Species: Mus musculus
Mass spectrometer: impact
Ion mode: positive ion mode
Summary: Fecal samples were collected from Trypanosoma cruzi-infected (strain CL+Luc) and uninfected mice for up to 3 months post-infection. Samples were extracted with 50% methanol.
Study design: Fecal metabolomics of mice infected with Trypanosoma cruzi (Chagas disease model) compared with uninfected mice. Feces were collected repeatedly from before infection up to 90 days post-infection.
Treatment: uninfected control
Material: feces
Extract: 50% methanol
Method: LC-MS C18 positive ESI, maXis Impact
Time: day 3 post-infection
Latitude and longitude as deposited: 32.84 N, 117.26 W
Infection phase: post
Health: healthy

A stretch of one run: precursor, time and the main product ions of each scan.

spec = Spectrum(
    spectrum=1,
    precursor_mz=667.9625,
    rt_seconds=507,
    msms=[(665.7709, 370), (665.4292, 925), (665.0918, 999), (664.9548, 131), (664.7642, 969), (664.4475, 193), (641.9376, 220), (641.4426, 370), (621.3812, 234), (610.0727, 150), (563.3456, 160), (506.3005, 149), (505.3369, 159), (505.3012, 172), (447.2653, 258), (389.2503, 186), (389.2181, 215), (331.2101, 142), (313.1969, 199), (313.1664, 142), (233.1773, 239), (186.1296, 151), (175.1382, 474), (157.1255, 185), (157.1060, 199), (117.0951, 569), (117.0588, 252), (99.0860, 182)]
)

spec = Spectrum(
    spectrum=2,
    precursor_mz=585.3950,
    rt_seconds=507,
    msms=[(583.3857, 532), (563.3912, 281), (553.3099, 384), (520.3262, 549), (505.3373, 374), (495.2820, 336), (462.2867, 409), (437.2346, 295), (389.2547, 999), (331.2123, 268), (313.2034, 443), (233.1793, 268), (177.1201, 299), (175.1401, 577), (157.1269, 354), (133.0919, 481), (117.0966, 769)]
)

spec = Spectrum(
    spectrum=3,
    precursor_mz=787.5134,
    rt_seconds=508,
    msms=[(787.5153, 999), (785.5427, 15), (739.4450, 23), (681.3994, 46), (623.3690, 15), (621.4161, 13), (565.3286, 22), (563.3828, 26), (505.3346, 32), (449.2344, 27), (448.2984, 13), (447.2966, 27), (391.1943, 22), (389.2550, 36), (333.1576, 21), (331.2117, 15), (313.2040, 27), (273.1923, 16), (244.1741, 18), (233.1797, 33), (215.1519, 21), (186.1294, 42), (175.1379, 59), (157.1278, 29), (157.1071, 50), (117.0971, 95), (115.0788, 22), (103.0428, 25)]
)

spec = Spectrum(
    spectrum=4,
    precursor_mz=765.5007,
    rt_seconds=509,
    msms=[(765.5016, 999), (763.5157, 15), (753.4666, 38), (695.4143, 19), (637.3804, 30), (579.3454, 24), (563.3799, 18), (521.3001, 20), (505.3328, 14), (463.2558, 36), (447.2961, 29), (429.2895, 15), (405.2139, 22), (389.2554, 18), (371.2487, 13), (347.1700, 21), (331.2050, 20), (313.1982, 17), (291.2180, 14), (255.1639, 15), (233.1771, 41), (186.1278, 43), (175.1368, 88), (157.1268, 39), (157.1088, 21), (118.0993, 15), (117.0965, 80), (103.0444, 31)]
)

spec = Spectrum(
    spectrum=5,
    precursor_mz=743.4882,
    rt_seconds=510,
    msms=[(743.4881, 999), (710.4409, 13), (709.4370, 42), (679.4666, 15), (652.3970, 15), (651.3934, 24), (621.4158, 24), (593.3517, 22), (535.3072, 15), (505.3357, 20), (477.2707, 25), (447.2971, 41), (419.2304, 31), (389.2489, 31), (361.1895, 16), (331.2154, 17), (313.2028, 27), (233.1809, 24), (186.1291, 38), (175.1370, 46), (157.1263, 24), (157.1079, 20), (147.0705, 21), (118.1017, 14), (117.0952, 65), (115.0802, 20), (103.0440, 19), (99.0845, 19)]
)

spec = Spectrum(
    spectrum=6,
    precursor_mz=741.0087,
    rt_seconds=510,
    msms=[(738.4905, 215), (737.4949, 541), (709.4359, 381), (679.4531, 217), (651.3983, 279), (593.3477, 409), (535.3115, 292), (505.3373, 328), (477.2696, 222), (448.3002, 273), (447.2974, 498), (419.2289, 247), (389.2505, 464), (371.2397, 284), (331.2148, 228), (233.1782, 851), (215.1514, 203), (186.1297, 530), (177.1229, 204), (175.1366, 701), (157.1230, 549), (137.1109, 235), (117.0962, 999), (115.0798, 316), (108.0904, 199), (103.0431, 417), (99.0844, 200), (87.0508, 195)]
)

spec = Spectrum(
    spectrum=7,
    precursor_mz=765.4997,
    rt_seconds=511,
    msms=[(765.5004, 999), (753.4634, 30), (695.4208, 39), (637.3889, 28), (579.3405, 22), (563.3810, 21), (521.2924, 16), (505.3393, 28), (463.2530, 21), (448.2903, 13), (447.2878, 32), (405.2082, 19), (390.2543, 13), (389.2523, 22), (347.1717, 17), (331.2151, 26), (313.2033, 15), (233.1772, 37), (215.1484, 15), (186.1268, 36), (175.1366, 61), (163.1025, 16), (157.1089, 44), (117.0961, 94), (115.0806, 14), (99.0867, 26), (87.0506, 24), (81.0386, 12)]
)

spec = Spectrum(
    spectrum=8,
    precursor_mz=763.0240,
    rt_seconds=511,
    msms=[(759.5109, 610), (753.4600, 304), (695.4183, 277), (637.3776, 240), (621.4291, 165), (579.3342, 396), (505.3363, 317), (463.2494, 289), (447.2927, 263), (389.2582, 254), (371.2439, 164), (347.1700, 257), (331.2124, 232), (313.2029, 177), (291.2229, 237), (289.1239, 162), (233.1780, 475), (215.1488, 217), (186.1296, 390), (175.1370, 999), (165.0858, 222), (157.1273, 431), (157.1081, 388), (117.0958, 895), (115.0813, 318), (103.0436, 266), (99.0864, 344), (87.0511, 339)]
)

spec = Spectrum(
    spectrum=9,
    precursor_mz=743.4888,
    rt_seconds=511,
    msms=[(743.4885, 999), (737.5040, 17), (709.4344, 30), (679.4571, 15), (651.3955, 20), (593.3520, 27), (563.3812, 18), (535.3077, 34), (505.3382, 37), (477.2703, 33), (448.2994, 19), (447.2948, 32), (419.2272, 23), (389.2540, 36), (331.2119, 17), (313.1960, 23), (255.1604, 15), (233.1784, 36), (186.1294, 55), (175.1379, 50), (157.1276, 21), (157.1084, 15), (117.0956, 59), (115.0801, 29), (103.0447, 37), (99.0862, 27), (87.0495, 22), (81.0362, 17)]
)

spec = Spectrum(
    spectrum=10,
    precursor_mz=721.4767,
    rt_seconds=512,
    msms=[(721.4755, 999), (719.4876, 18), (718.7938, 13), (718.4627, 21), (718.1321, 16), (665.4070, 30), (607.3684, 32), (549.3273, 24), (505.3354, 21), (491.2860, 21), (447.2943, 30), (433.2415, 48), (389.2542, 36), (375.2013, 22), (331.2169, 13), (313.2018, 28), (233.1781, 31), (186.1271, 22), (179.1046, 13), (175.1367, 67), (161.0852, 13), (157.1253, 18), (157.1069, 20), (117.0963, 71), (115.0813, 19), (103.0450, 26), (99.0856, 17), (87.0497, 12)]
)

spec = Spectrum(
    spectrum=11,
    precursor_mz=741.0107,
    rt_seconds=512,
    msms=[(737.9904, 221), (737.4958, 505), (709.4345, 307), (679.4635, 297), (651.3940, 419), (593.3520, 392), (535.3096, 211), (505.3277, 299), (496.3386, 237), (477.2686, 303), (447.2946, 462), (438.2925, 215), (419.2268, 329), (389.2529, 435), (361.1844, 247), (331.2106, 247), (313.1988, 229), (233.1797, 373), (205.1102, 266), (186.1290, 348), (175.1369, 790), (157.1268, 321), (157.1067, 387), (117.0967, 999), (115.0802, 247), (103.0438, 354), (99.0860, 223), (89.0654, 217)]
)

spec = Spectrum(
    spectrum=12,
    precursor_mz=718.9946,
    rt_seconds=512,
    msms=[(715.9758, 271), (715.4814, 573), (692.9798, 313), (665.4091, 586), (607.3674, 294), (549.3239, 319), (505.3354, 442), (491.2836, 353), (447.2921, 637), (433.2407, 300), (390.2569, 256), (389.2509, 442), (375.2037, 209), (331.2075, 478), (313.2018, 468), (291.2244, 205), (255.1640, 252), (233.1784, 616), (219.1265, 220), (186.1304, 622), (175.1377, 999), (161.0813, 267), (157.1282, 586), (157.1082, 356), (117.0966, 944), (115.0799, 413), (103.0438, 629), (99.0879, 254)]
)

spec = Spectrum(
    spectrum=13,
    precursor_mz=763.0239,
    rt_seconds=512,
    msms=[(761.4803, 86), (760.5087, 170), (760.1883, 65), (760.0180, 369), (759.8616, 94), (759.5125, 999), (759.0104, 167), (753.4635, 107), (695.4337, 71), (505.3350, 71), (447.2950, 96), (389.2557, 189), (313.2067, 83), (291.2222, 81), (255.1643, 96), (233.1801, 198), (215.1480, 67), (191.0976, 58), (186.1257, 140), (175.1347, 316), (157.1256, 86), (157.1050, 90), (117.0954, 289), (115.0805, 99), (108.0927, 82), (103.0447, 106), (100.0890, 69), (87.0513, 69)]
)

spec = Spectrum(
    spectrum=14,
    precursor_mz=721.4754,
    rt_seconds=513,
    msms=[(721.4737, 999), (718.4608, 11), (692.9743, 16), (665.4081, 27), (608.3651, 16), (607.3603, 24), (549.3249, 34), (491.2885, 23), (447.2946, 34), (433.2392, 21), (419.2419, 10), (389.2514, 36), (375.2039, 38), (331.2083, 16), (317.1596, 25), (313.2088, 16), (233.1805, 24), (186.1274, 29), (175.1381, 50), (157.1273, 17), (157.1103, 20), (133.0913, 11), (117.0957, 47), (115.0812, 11), (103.0439, 31), (101.1016, 14), (99.0862, 31), (87.0492, 14)]
)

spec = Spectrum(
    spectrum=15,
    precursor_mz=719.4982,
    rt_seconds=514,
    msms=[(665.4055, 359), (621.4214, 110), (607.3737, 263), (603.4227, 111), (563.3760, 118), (549.3303, 147), (505.3338, 140), (492.2918, 134), (491.2800, 169), (447.2933, 219), (433.2483, 136), (389.2499, 339), (375.2051, 212), (331.2128, 166), (313.1983, 180), (233.1770, 228), (219.1264, 108), (215.1499, 135), (186.1282, 244), (175.1378, 423), (161.0858, 123), (157.1074, 394), (117.0964, 999), (115.0814, 145), (108.0945, 122), (103.0459, 214), (99.0844, 115), (87.0490, 116)]
)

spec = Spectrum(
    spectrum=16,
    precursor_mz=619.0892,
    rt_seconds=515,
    msms=[(616.0593, 468), (597.3566, 264), (583.3510, 218), (563.3768, 426), (540.0127, 274), (539.3189, 247), (513.8224, 225), (513.3131, 318), (505.3329, 433), (481.2646, 255), (455.2778, 335), (447.2951, 627), (426.2559, 267), (389.2532, 889), (371.2384, 233), (368.2133, 365), (331.2115, 264), (313.2080, 404), (233.1800, 384), (210.1164, 220), (175.1381, 742), (157.1057, 218), (144.0845, 252), (133.0907, 421), (117.0973, 999), (115.0804, 279), (89.0642, 311), (87.0511, 470)]
)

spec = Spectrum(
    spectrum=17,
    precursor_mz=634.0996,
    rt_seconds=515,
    msms=[(631.4119, 214), (622.4086, 162), (621.4260, 321), (603.4084, 193), (583.3297, 230), (564.3685, 227), (563.3734, 409), (506.8044, 158), (506.3308, 243), (505.3379, 518), (503.3178, 163), (477.2896, 197), (467.3081, 184), (447.2930, 477), (390.2533, 156), (389.2548, 999), (371.2418, 360), (331.2118, 546), (255.1587, 152), (233.1803, 303), (177.1164, 228), (175.1382, 670), (166.0949, 175), (157.1289, 221), (137.1115, 232), (117.0953, 462), (99.0883, 165), (89.0653, 195)]
)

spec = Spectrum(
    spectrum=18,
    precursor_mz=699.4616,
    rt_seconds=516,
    msms=[(699.4611, 999), (697.0861, 19), (679.4240, 29), (670.9595, 21), (670.4639, 16), (639.7680, 28), (622.3895, 15), (621.3854, 22), (563.3383, 28), (505.2986, 24), (448.3008, 21), (447.2769, 31), (390.2159, 17), (389.2523, 24), (389.2129, 27), (331.2121, 16), (233.1749, 30), (215.1601, 17), (186.1277, 24), (177.1213, 18), (175.1382, 50), (157.1253, 19), (157.1095, 22), (144.0816, 22), (133.0897, 32), (117.0972, 62), (117.0600, 22), (115.0830, 24)]
)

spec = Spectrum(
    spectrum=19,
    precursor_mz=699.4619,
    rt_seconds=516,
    msms=[(699.4617, 999), (697.4261, 28), (680.4293, 21), (679.4191, 24), (670.9662, 22), (670.4658, 15), (621.3862, 24), (609.3843, 13), (565.3546, 15), (563.3418, 25), (545.3734, 13), (506.2983, 15), (505.3096, 29), (477.2993, 14), (447.2942, 31), (447.2630, 30), (389.2531, 35), (331.2180, 24), (186.1285, 20), (175.1379, 51), (175.1037, 13), (166.0931, 13), (157.1135, 19), (133.0915, 26), (117.0968, 97), (117.0592, 21), (99.0880, 17), (81.0371, 21)]
)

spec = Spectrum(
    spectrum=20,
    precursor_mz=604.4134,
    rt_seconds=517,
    msms=[(601.7126, 207), (601.4037, 275), (578.3665, 388), (554.3193, 211), (553.3216, 540), (520.3284, 245), (505.3344, 418), (495.2776, 325), (491.3013, 227), (462.2920, 191), (448.2992, 227), (447.2943, 572), (437.2371, 390), (433.2620, 266), (389.2553, 613), (375.7247, 227), (371.2430, 318), (331.2088, 318), (313.2024, 440), (255.1596, 263), (233.1793, 372), (177.1144, 202), (175.1386, 307), (157.1250, 209), (133.0896, 297), (117.0943, 999), (87.0491, 266), (81.0375, 193)]
)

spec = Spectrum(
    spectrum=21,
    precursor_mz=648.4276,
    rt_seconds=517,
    msms=[(648.4313, 999), (646.4255, 71), (645.7527, 132), (645.4096, 300), (645.0815, 523), (644.7463, 83), (613.4221, 80), (612.9169, 286), (612.4184, 361), (591.0585, 79), (496.3308, 63), (491.3156, 64), (462.2788, 58), (461.2669, 75), (447.2989, 65), (389.2500, 82), (175.1364, 108), (133.0905, 100), (117.0948, 88), (115.0813, 82), (87.0507, 79)]
)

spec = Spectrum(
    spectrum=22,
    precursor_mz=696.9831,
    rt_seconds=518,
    msms=[(694.1038, 182), (693.4818, 495), (680.4224, 153), (679.4328, 332), (670.9690, 374), (670.4581, 322), (621.3890, 200), (563.3771, 339), (563.3417, 500), (505.3403, 208), (505.2962, 164), (447.2939, 426), (447.2602, 337), (389.2542, 539), (389.2188, 334), (388.2473, 163), (331.2112, 306), (233.1805, 513), (215.1485, 158), (206.1447, 156), (186.1282, 288), (176.1428, 194), (175.1375, 436), (157.1274, 308), (157.1115, 259), (117.0961, 999), (115.0775, 161), (99.0869, 319)]
)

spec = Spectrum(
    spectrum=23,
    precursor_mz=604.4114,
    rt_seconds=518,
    msms=[(601.0370, 291), (578.8748, 310), (563.3812, 599), (554.3282, 247), (553.3222, 458), (520.3276, 263), (505.3307, 535), (495.2791, 263), (462.2847, 458), (447.2943, 999), (437.2364, 259), (433.7698, 285), (433.2612, 378), (429.2908, 295), (404.7453, 320), (390.2596, 266), (389.2494, 621), (331.2107, 301), (313.1989, 650), (291.2160, 340), (177.1151, 333), (175.1373, 672), (166.0928, 362), (144.0824, 336), (133.0893, 727), (117.0952, 538)]
)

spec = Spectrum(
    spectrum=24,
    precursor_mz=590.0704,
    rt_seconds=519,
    msms=[(588.5553, 250), (587.5516, 266), (586.6974, 248), (567.3277, 480), (556.3482, 307), (527.3309, 333), (509.2935, 465), (506.3372, 310), (505.3388, 790), (498.3063, 328), (451.2545, 439), (448.2919, 261), (447.2904, 986), (433.2441, 245), (393.2135, 457), (389.2536, 999), (382.2332, 292), (371.2415, 377), (331.2140, 398), (313.2028, 516), (233.1769, 423), (188.1073, 261), (175.1369, 627), (157.1086, 250), (133.0904, 387), (117.0962, 935), (115.0821, 305), (89.0668, 261)]
)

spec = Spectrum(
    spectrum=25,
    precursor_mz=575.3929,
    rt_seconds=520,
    msms=[(573.4280, 244), (573.3794, 214), (563.3685, 268), (534.8420, 287), (523.3113, 314), (505.3355, 347), (465.2754, 263), (447.7810, 211), (447.2961, 999), (429.2790, 271), (418.2614, 214), (407.2264, 339), (390.2498, 241), (389.2489, 948), (389.2115, 222), (371.2542, 254), (350.1819, 287), (349.1888, 628), (331.2095, 303), (313.2010, 444), (255.1591, 339), (177.1144, 249), (175.1369, 341), (117.0959, 772), (115.0801, 320)]
)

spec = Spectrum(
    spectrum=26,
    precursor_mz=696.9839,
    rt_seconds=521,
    msms=[(694.4855, 120), (694.1136, 174), (693.9691, 476), (693.4730, 999), (692.9868, 123), (679.4203, 165), (677.4414, 143), (670.4534, 146), (639.7639, 128), (639.4246, 289), (621.3945, 183), (563.3414, 154), (505.3118, 329), (447.2950, 404), (390.2586, 138), (389.2553, 207), (371.2573, 241), (313.1983, 145), (233.1776, 178), (186.1284, 177), (175.1357, 420), (157.1255, 335), (133.0910, 184), (117.0963, 727), (115.0798, 264), (108.0895, 175), (99.0861, 191)]
)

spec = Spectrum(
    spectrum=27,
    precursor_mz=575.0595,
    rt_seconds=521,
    msms=[(573.4238, 300), (573.3737, 231), (571.6964, 335), (563.3793, 368), (505.3284, 465), (476.8121, 259), (476.3156, 272), (448.2931, 278), (447.2935, 999), (429.2877, 210), (389.7408, 223), (389.2495, 980), (349.1884, 430), (313.2022, 580), (255.1539, 223), (177.1146, 231), (175.1379, 449), (166.0937, 256), (133.0903, 215), (117.0957, 890), (99.0897, 210), (89.0664, 275), (87.0506, 572)]
)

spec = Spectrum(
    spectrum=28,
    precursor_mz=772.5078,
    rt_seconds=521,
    msms=[(772.5084, 999), (767.4805, 30), (709.4370, 33), (651.3994, 24), (593.3544, 43), (563.3781, 28), (535.3137, 25), (505.3355, 37), (477.2737, 18), (447.2915, 34), (445.2816, 14), (420.2345, 14), (419.2272, 23), (389.2526, 42), (361.1859, 15), (331.2116, 23), (313.2016, 20), (291.2188, 17), (233.1764, 41), (186.1292, 39), (175.1377, 75), (157.1255, 30), (157.1085, 31), (117.0972, 68), (115.0818, 15), (108.0905, 16), (103.0425, 17), (99.0863, 24)]
)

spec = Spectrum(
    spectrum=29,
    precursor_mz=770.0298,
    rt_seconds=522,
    msms=[(768.4829, 216), (767.4902, 373), (710.4359, 303), (709.4386, 302), (651.3975, 232), (593.3539, 290), (563.3749, 188), (535.3073, 237), (506.3456, 178), (505.3302, 288), (477.2720, 269), (447.2993, 510), (419.2312, 263), (389.2545, 427), (371.2425, 223), (361.1834, 358), (313.2018, 316), (291.2207, 166), (233.1797, 595), (186.1282, 627), (175.1374, 810), (157.1267, 225), (157.1092, 261), (147.0704, 169), (117.0957, 999), (115.0805, 292), (108.0899, 253), (103.0441, 441)]
)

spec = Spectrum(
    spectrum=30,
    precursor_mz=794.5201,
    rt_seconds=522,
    msms=[(794.5234, 999), (791.8470, 25), (753.4591, 44), (695.4195, 47), (637.3804, 32), (579.3373, 28), (563.3711, 27), (505.3418, 52), (447.2923, 63), (406.2216, 21), (405.2166, 22), (389.2516, 32), (347.1772, 22), (331.2163, 35), (313.2024, 29), (291.2243, 29), (233.1803, 35), (215.1525, 20), (186.1290, 43), (177.1199, 22), (175.1358, 85), (157.1265, 49), (157.1083, 42), (133.0928, 23), (117.0960, 118), (115.0796, 32), (99.0868, 34), (87.0481, 23)]
)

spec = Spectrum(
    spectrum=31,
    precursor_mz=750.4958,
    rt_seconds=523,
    msms=[(750.4951, 999), (748.4925, 38), (748.1545, 70), (747.8206, 102), (747.4885, 83), (723.4504, 30), (721.5015, 17), (665.4044, 29), (621.4199, 17), (607.3688, 31), (563.3807, 18), (549.3222, 24), (505.3347, 31), (491.2905, 17), (447.2943, 53), (433.2454, 33), (389.2520, 54), (375.2035, 20), (313.2002, 28), (233.1782, 43), (186.1279, 20), (175.1378, 70), (157.1115, 24), (117.0960, 82), (115.0807, 28), (103.0449, 22), (99.0865, 17), (87.0504, 17)]
)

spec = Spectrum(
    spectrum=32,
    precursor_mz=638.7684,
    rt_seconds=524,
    msms=[(636.0768, 285), (635.7549, 381), (635.4163, 339), (607.3870, 205), (539.3080, 221), (505.3449, 384), (487.3320, 219), (481.2625, 230), (463.2886, 243), (447.3005, 627), (433.2500, 234), (429.2850, 270), (393.2073, 212), (389.2565, 248), (371.2396, 236), (331.2047, 363), (313.2021, 234), (255.1617, 219), (233.1767, 259), (177.1159, 363), (175.1372, 606), (157.1264, 348), (133.0909, 221), (117.0963, 999), (115.0796, 412), (101.1015, 205), (89.0646, 216), (87.0499, 310)]
)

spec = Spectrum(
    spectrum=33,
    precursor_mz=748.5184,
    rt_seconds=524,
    msms=[(746.1829, 218), (745.8501, 687), (745.5129, 696), (745.1845, 999), (744.8455, 676), (723.4500, 270), (665.4020, 259), (607.3645, 228), (563.3793, 320), (549.3301, 362), (505.3396, 207), (492.2895, 180), (491.2797, 245), (447.2944, 229), (433.2435, 348), (389.2507, 274), (233.1773, 401), (215.1490, 200), (186.1316, 191), (175.1372, 456), (161.0849, 265), (157.1260, 274), (133.0895, 229), (117.0966, 782), (108.0904, 178), (103.0447, 368), (99.0862, 194), (87.0503, 283)]
)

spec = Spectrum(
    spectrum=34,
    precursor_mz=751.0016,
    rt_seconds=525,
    msms=[(750.9976, 999), (749.4737, 41), (748.4801, 25), (748.1578, 89), (747.8203, 102), (747.4867, 83), (723.4509, 46), (665.4099, 41), (549.3228, 25), (505.3410, 42), (491.2901, 33), (447.2920, 61), (433.2450, 46), (389.2515, 55), (375.1966, 27), (371.2444, 19), (313.2099, 18), (255.1619, 23), (233.1765, 45), (186.1301, 21), (175.1369, 48), (161.0869, 17), (157.1076, 47), (117.0963, 103), (115.0794, 48), (108.0908, 20), (103.0453, 38), (99.0862, 24)]
)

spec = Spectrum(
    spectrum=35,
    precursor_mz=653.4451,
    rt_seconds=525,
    msms=[(651.9152, 187), (651.4150, 260), (650.7648, 183), (650.4257, 189), (650.0864, 280), (641.3625, 200), (595.7158, 164), (583.3226, 176), (563.3752, 370), (525.2986, 164), (506.3050, 267), (505.3376, 449), (477.2848, 198), (448.7731, 167), (447.2929, 360), (389.2523, 443), (371.2418, 303), (331.2123, 303), (313.2017, 213), (291.2222, 223), (188.1089, 185), (175.1369, 281), (157.1272, 291), (133.0913, 461), (117.0964, 999), (115.0801, 252), (99.0876, 265), (87.0506, 220)]
)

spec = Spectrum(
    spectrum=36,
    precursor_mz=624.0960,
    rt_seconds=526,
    msms=[(622.4155, 98), (622.0281, 999), (621.4293, 154), (621.0797, 90), (611.3696, 148), (581.3492, 91), (563.3595, 139), (549.3525, 114), (540.0092, 179), (505.3327, 194), (495.2838, 106), (447.2962, 221), (437.2342, 101), (433.2825, 102), (389.2546, 287), (333.1936, 88), (331.2173, 93), (313.2045, 127), (177.1185, 140), (175.1365, 187), (166.0964, 113), (157.1278, 118), (133.0910, 181), (118.0988, 106), (117.0960, 448), (115.0807, 165), (99.0856, 116), (89.0666, 92)]
)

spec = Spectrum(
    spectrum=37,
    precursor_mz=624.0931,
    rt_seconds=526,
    msms=[(622.4257, 152), (622.0295, 999), (621.4155, 155), (621.0517, 116), (611.3723, 219), (563.3785, 211), (540.0077, 113), (506.3334, 138), (505.3402, 254), (491.3088, 129), (462.2814, 118), (447.2942, 340), (404.2458, 129), (389.2525, 315), (381.2355, 133), (371.2432, 136), (331.2148, 237), (313.2033, 230), (197.1194, 139), (177.1171, 129), (175.1364, 298), (166.0944, 125), (157.1256, 209), (133.0913, 257), (117.0959, 717), (99.0880, 193), (89.0689, 135), (87.0495, 160)]
)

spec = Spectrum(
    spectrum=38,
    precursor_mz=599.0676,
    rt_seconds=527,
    msms=[(597.3928, 96), (597.0608, 248), (596.7266, 658), (596.3940, 999), (596.0594, 755), (596.0082, 77), (595.7043, 73), (595.3746, 82), (563.3773, 117), (541.8329, 69), (505.3379, 228), (483.2856, 85), (479.2446, 102), (448.2978, 107), (447.2987, 204), (421.2037, 89), (389.2492, 171), (363.1639, 81), (331.2117, 113), (313.2004, 99), (177.1185, 81), (175.1387, 210), (131.0747, 68), (117.0956, 378), (115.0805, 83), (103.0436, 81), (99.0856, 69), (87.0499, 120)]
)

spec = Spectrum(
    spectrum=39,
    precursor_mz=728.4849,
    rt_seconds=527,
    msms=[(728.4821, 999), (704.1322, 26), (703.7963, 18), (699.4760, 24), (680.4742, 14), (679.4271, 35), (621.3947, 29), (563.3456, 41), (506.3079, 14), (505.3034, 33), (447.2902, 48), (389.2537, 44), (389.2235, 35), (331.2049, 14), (313.1943, 13), (233.1773, 29), (215.1491, 21), (186.1251, 28), (175.1382, 53), (157.1256, 19), (157.1096, 15), (144.0824, 16), (133.0887, 15), (117.0971, 70), (117.0593, 19), (115.0796, 19), (99.0866, 25), (87.0505, 26)]
)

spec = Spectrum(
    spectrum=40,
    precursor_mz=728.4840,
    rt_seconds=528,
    msms=[(728.4828, 999), (703.7961, 18), (699.4808, 20), (679.4265, 28), (621.3840, 34), (563.3502, 37), (505.3329, 23), (505.2996, 24), (448.2804, 18), (447.2929, 39), (447.2568, 29), (389.2506, 46), (389.2228, 35), (371.2417, 15), (331.2158, 30), (313.2027, 19), (233.1779, 27), (206.1471, 16), (197.1179, 14), (186.1287, 26), (175.1382, 43), (157.1087, 45), (117.0956, 80), (117.0575, 25), (115.0828, 24), (108.0923, 21), (99.0851, 22), (87.0502, 23)]
)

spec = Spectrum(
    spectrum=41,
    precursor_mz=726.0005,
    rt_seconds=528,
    msms=[(722.7931, 225), (722.4844, 272), (704.4565, 291), (703.7906, 305), (699.9866, 276), (699.4734, 381), (680.4240, 283), (679.4222, 343), (621.3765, 356), (563.3472, 246), (505.2967, 307), (447.2865, 489), (389.2562, 562), (389.2163, 378), (331.2115, 281), (331.1791, 237), (233.1785, 600), (215.1477, 289), (186.1277, 213), (186.1102, 235), (175.1379, 999), (157.1263, 505), (157.1066, 408), (133.0923, 230), (117.0962, 979), (117.0611, 232), (115.0805, 245), (108.0912, 251)]
)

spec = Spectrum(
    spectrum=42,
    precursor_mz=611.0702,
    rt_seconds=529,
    msms=[(611.0688, 999), (609.3676, 49), (609.0262, 68), (608.7159, 43), (608.3758, 49), (567.3397, 70), (564.3838, 49), (563.3726, 72), (556.3569, 50), (509.2960, 47), (506.3445, 57), (505.3355, 113), (498.3108, 54), (469.7999, 54), (469.2913, 49), (447.2949, 156), (440.2658, 55), (393.2162, 57), (389.2508, 107), (331.2137, 40), (313.1996, 62), (233.1782, 58), (188.1067, 39), (177.1140, 64), (175.1367, 136), (133.0887, 42), (117.0952, 142), (87.0503, 68)]
)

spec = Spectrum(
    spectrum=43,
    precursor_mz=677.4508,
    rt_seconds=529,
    msms=[(677.4464, 616), (675.4451, 201), (675.3979, 63), (675.1105, 232), (674.7776, 522), (674.4457, 999), (674.3630, 66), (674.1061, 528), (655.0816, 52), (642.4399, 101), (641.9383, 174), (641.4385, 265), (619.7531, 66), (563.3732, 62), (549.3564, 51), (505.3355, 52), (462.2858, 53), (461.2798, 66), (447.2985, 56), (389.2491, 51), (319.1762, 52), (177.1214, 133), (175.1352, 105), (144.0831, 63), (133.0896, 70), (117.0963, 177), (108.0902, 74), (99.0859, 50)]
)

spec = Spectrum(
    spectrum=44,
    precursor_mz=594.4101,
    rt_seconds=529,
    msms=[(592.3734, 319), (591.7191, 371), (591.3806, 473), (581.3392, 402), (563.3790, 344), (505.3367, 525), (465.2726, 213), (448.2961, 216), (447.2910, 699), (418.2624, 228), (390.2549, 195), (389.2512, 394), (387.2359, 207), (371.2429, 363), (363.1703, 267), (349.1833, 392), (331.1952, 234), (233.1753, 226), (175.1364, 371), (157.1074, 234), (144.0796, 334), (133.0912, 431), (118.0971, 197), (117.0962, 999), (99.0890, 199), (89.0645, 238), (87.0500, 234), (81.0375, 209)]
)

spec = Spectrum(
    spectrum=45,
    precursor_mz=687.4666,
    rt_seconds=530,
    msms=[(685.9454, 261), (685.4327, 304), (685.2161, 344), (684.9647, 450), (684.4333, 452), (684.0944, 356), (681.4330, 544), (639.4020, 273), (629.4208, 636), (623.3932, 488), (593.3881, 311), (565.3613, 254), (551.3448, 290), (535.3469, 266), (505.3222, 288), (493.3040, 261), (477.3120, 264), (447.2889, 328), (393.2137, 386), (389.2492, 613), (371.2388, 266), (177.1162, 384), (175.1367, 848), (157.1247, 471), (134.0938, 285), (133.0907, 999), (117.0945, 744), (89.0647, 309)]
)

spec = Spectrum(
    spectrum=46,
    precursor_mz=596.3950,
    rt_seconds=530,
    msms=[(596.3951, 999), (593.7109, 54), (593.3641, 47), (592.3798, 55), (581.3494, 67), (563.3806, 86), (534.3477, 37), (523.3083, 58), (505.3356, 112), (476.3014, 51), (465.2742, 57), (448.2983, 48), (447.2940, 157), (429.2841, 48), (418.2625, 51), (417.2477, 42), (407.2244, 76), (389.2504, 188), (360.2213, 45), (349.1849, 62), (331.1988, 42), (313.2011, 51), (233.1809, 44), (186.1267, 40), (157.1264, 37), (117.0973, 153), (115.0800, 49), (99.0847, 46)]
)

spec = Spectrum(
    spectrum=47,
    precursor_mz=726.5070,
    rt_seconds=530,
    msms=[(723.0043, 218), (703.4633, 131), (699.4714, 286), (680.4293, 184), (679.4300, 322), (621.3908, 345), (563.3558, 173), (506.3004, 143), (505.3037, 390), (447.2937, 313), (389.2542, 274), (389.2211, 280), (371.2421, 132), (331.2142, 262), (313.2003, 170), (233.1800, 318), (233.1429, 173), (186.1286, 202), (175.1379, 510), (166.1351, 132), (157.1259, 513), (157.1078, 232), (133.0907, 167), (117.0961, 999), (115.0809, 597), (99.0848, 330), (87.0496, 160), (81.0756, 176)]
)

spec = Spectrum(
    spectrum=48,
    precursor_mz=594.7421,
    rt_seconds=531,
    msms=[(582.3605, 261), (581.3539, 420), (564.3776, 177), (563.3738, 351), (523.3115, 309), (506.3371, 235), (505.3333, 485), (476.3051, 251), (448.2952, 215), (447.2902, 676), (429.2812, 205), (407.2244, 232), (389.2497, 719), (387.2400, 149), (371.2441, 293), (349.1833, 356), (331.2134, 240), (313.1983, 493), (233.1755, 198), (186.1281, 251), (175.1365, 480), (166.0954, 164), (157.1253, 155), (133.0914, 187), (117.0962, 999), (115.0793, 166), (99.0858, 298), (89.0655, 149)]
)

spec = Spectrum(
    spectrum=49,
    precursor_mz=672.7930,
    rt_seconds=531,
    msms=[(670.9588, 714), (670.4572, 999), (669.9482, 115), (669.7664, 99), (669.4439, 118), (553.3141, 47), (389.2498, 51), (233.1802, 49), (177.1168, 73), (175.1392, 96), (133.0911, 84), (117.0952, 79), (115.0801, 68), (99.0834, 75), (89.0659, 56)]
)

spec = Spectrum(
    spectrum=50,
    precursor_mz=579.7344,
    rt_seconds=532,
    msms=[(577.3775, 598), (563.3745, 387), (537.3299, 519), (505.3326, 709), (503.3149, 356), (479.2888, 422), (447.2973, 999), (425.2657, 453), (421.2473, 532), (396.2666, 266), (389.2574, 833), (371.2422, 408), (331.2116, 916), (313.2089, 384), (305.1593, 429), (255.1573, 553), (186.1293, 328), (184.8945, 273), (175.1367, 878), (157.1080, 294), (117.0959, 729), (103.0477, 328), (99.0846, 598), (89.0635, 304), (87.0496, 453)]
)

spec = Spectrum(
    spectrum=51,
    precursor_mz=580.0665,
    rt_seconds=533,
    msms=[(563.3817, 488), (512.3420, 186), (505.3378, 355), (479.2866, 205), (448.2995, 225), (447.2948, 428), (425.2635, 190), (403.2390, 188), (396.2485, 188), (390.2552, 229), (389.2505, 537), (371.2413, 261), (367.2211, 294), (363.2017, 223), (331.2098, 263), (313.2076, 190), (305.1601, 359), (299.1435, 999), (255.1651, 170), (240.9260, 188), (177.1122, 219), (175.1354, 576), (133.0909, 162), (117.0964, 596), (89.0627, 160), (87.0496, 401)]
)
